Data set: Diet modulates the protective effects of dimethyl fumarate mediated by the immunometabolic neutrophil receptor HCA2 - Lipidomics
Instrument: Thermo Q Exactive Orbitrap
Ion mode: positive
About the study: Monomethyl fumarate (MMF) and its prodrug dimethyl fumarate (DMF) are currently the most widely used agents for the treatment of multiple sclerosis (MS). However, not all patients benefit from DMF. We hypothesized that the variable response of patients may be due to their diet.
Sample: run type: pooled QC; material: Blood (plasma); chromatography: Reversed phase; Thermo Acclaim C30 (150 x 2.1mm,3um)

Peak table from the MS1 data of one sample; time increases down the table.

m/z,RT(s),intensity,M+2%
1029.674,282,6.7e5,25
615.458,282,6.2e5,-
542.320,282,5.1e5,-
437.359,282,4.8e5,-
950.635,282,4.1e5,-
656.470,282,3.6e5,-
459.247,282,3.4e5,-
459.341,282,3.3e5,-
617.474,282,3.3e5,-
694.441,282,3.2e5,-
637.440,282,3.2e5,-
453.317,282,3.1e5,-
455.333,282,2.9e5,-
532.372,282,2.5e5,-
562.326,282,2.3e5,-
544.337,284,7.4e5,-
790.557,284,6.8e5,-
812.540,284,4.1e5,-
1205.699,284,2.8e5,-
782.567,284,2.5e5,-
578.416,287,5.9e6,8
641.461,287,3.7e6,8
600.398,287,3.6e6,7
515.309,287,2.3e6,-
310.309,287,1.1e6,-
590.357,287,7.6e5,-
534.390,287,4.8e5,-
642.370,287,4.5e5,-
541.325,287,3.5e5,-
838.557,287,3.0e5,-
626.413,287,3.0e5,-
967.616,287,2.9e5,-
582.387,287,2.5e5,-
835.725,287,2.4e5,-
644.424,290,1.0e7,8
619.479,290,3.0e6,8
702.212,290,1.2e6,44
712.411,290,5.2e5,-
788.543,290,4.5e5,-
585.350,290,4.3e5,-
810.525,290,3.6e5,-
1012.646,290,3.1e5,-
841.527,290,2.3e5,-
413.265,291,4.5e5,-
379.280,291,2.9e5,-
667.476,294,5.2e5,-
645.495,296,1.4e6,-
393.296,297,2.4e6,-
1316.728,297,5.4e5,-
827.321,297,2.7e5,-
792.102,297,2.3e5,-
1057.426,297,2.3e5,-
827.523,297,2.3e5,-
604.432,300,1.9e6,-
1011.610,300,7.3e5,-
336.324,300,4.7e5,-
1035.413,300,3.3e5,-
853.538,300,3.3e5,-
836.127,300,3.0e5,-
893.572,300,2.9e5,-
1046.419,300,2.8e5,-
809.511,300,2.7e5,-
818.315,300,2.7e5,-
875.556,300,2.6e5,-
862.343,300,2.6e5,-
844.931,300,2.5e5,-
774.491,300,2.5e5,-
818.516,300,2.5e5,-
884.767,300,2.5e5,-
1034.656,300,2.5e5,-
844.730,300,2.4e5,-
999.574,301,2.8e6,-
369.350,301,1.5e6,-
511.281,301,1.4e6,-
473.316,301,1.2e6,-
552.308,301,1.2e6,-
1006.659,301,1.2e6,-
784.213,301,5.3e5,-
368.424,301,4.1e5,-
994.620,301,3.4e5,-
897.566,301,2.9e5,-
1023.652,301,2.8e5,-
443.101,301,2.7e5,-
856.284,301,2.6e5,-
648.458,301,2.3e5,-
579.269,304,8.6e5,-
647.256,304,7.1e5,-
866.217,304,4.2e5,64
1187.688,304,3.6e5,-
631.162,304,2.9e5,-
715.243,304,2.7e5,-
878.266,304,2.6e5,-
800.907,304,2.6e5,-
871.551,304,2.5e5,-
1138.725,304,2.5e5,-
915.577,304,2.3e5,-
862.546,304,2.3e5,-
621.496,311,4.2e5,-
934.640,313,5.8e6,19
633.496,313,5.3e5,-
665.522,313,2.5e5,-
939.595,315,4.7e6,24
955.569,315,4.7e6,26
1013.149,315,5.4e5,-
990.886,315,5.3e5,-
1002.394,315,5.1e5,-
1023.905,315,4.0e5,-
536.407,315,3.6e5,-
1046.168,315,3.1e5,-
899.840,315,2.8e5,-
1094.700,315,2.6e5,-
919.581,315,2.5e5,-
426.336,315,2.5e5,-
886.560,315,2.4e5,-
919.330,315,2.4e5,-
1034.912,316,2.9e5,-
554.334,316,2.3e5,-
1056.924,316,2.3e5,-
592.433,319,5.6e5,-
1035.919,319,4.3e5,-
1035.163,319,3.5e5,-
564.438,321,1.5e6,-
566.417,321,1.4e6,-
957.866,321,5.7e5,-
1002.143,321,5.7e5,-
991.388,321,5.2e5,-
1001.892,321,4.5e5,-
1047.176,321,4.1e5,-
1012.898,321,3.8e5,-
1046.926,321,3.7e5,-
1024.406,321,3.7e5,-
1012.649,321,3.2e5,-
990.634,321,3.1e5,-
1068.938,321,3.0e5,-
1058.183,321,2.9e5,-
1045.918,321,2.6e5,-
1003.903,321,2.5e5,-
899.086,321,2.3e5,-
876.568,321,2.3e5,-
538.423,323,4.2e6,6
1013.654,323,6.2e5,-
560.405,323,5.0e5,-
1024.156,323,4.2e5,-
1057.932,323,2.9e5,-
494.360,323,2.7e5,-
663.506,323,2.6e5,-
1047.681,323,2.4e5,-
991.641,325,6.5e5,-
979.879,325,5.3e5,-
1035.666,325,4.3e5,-
946.608,325,3.7e5,-
979.626,325,3.6e5,-
843.801,325,2.3e5,-
1013.906,326,6.6e5,-
969.375,326,5.5e5,-
1036.421,326,4.4e5,-
924.595,326,3.0e5,-
854.808,326,2.5e5,-
451.339,328,9.5e5,-
855.061,328,4.7e5,-
968.620,328,3.7e5,-
821.789,328,3.0e5,-
992.144,329,9.1e5,-
1002.899,329,7.5e5,-
980.634,329,6.8e5,-
946.860,329,5.6e5,-
700.493,329,5.3e5,-
992.647,329,5.2e5,-
510.451,329,4.0e5,-
1014.659,329,3.9e5,-
963.630,329,3.0e5,-
496.375,329,2.8e5,-
810.783,329,2.6e5,-
832.794,329,2.4e5,-
969.880,331,9.3e5,-
991.893,331,9.2e5,-
980.886,331,8.9e5,-
1003.151,331,7.8e5,-
936.104,331,5.8e5,-
947.111,331,5.8e5,-
902.833,331,3.7e5,-
684.501,331,3.3e5,-
790.559,331,3.1e5,-
891.827,331,3.0e5,-
902.582,331,2.7e5,-
832.545,331,2.5e5,-
1007.658,331,2.3e5,-
958.873,333,9.3e5,-
776.232,333,7.4e5,59
958.117,333,6.7e5,-
968.873,333,6.0e5,-
590.454,333,5.2e5,-
833.048,333,5.0e5,-
959.627,333,4.7e5,-
910.597,333,2.9e5,-
799.776,333,2.7e5,-
932.609,333,2.6e5,-
788.769,333,2.6e5,-
935.853,334,5.5e5,-
925.098,334,5.3e5,-
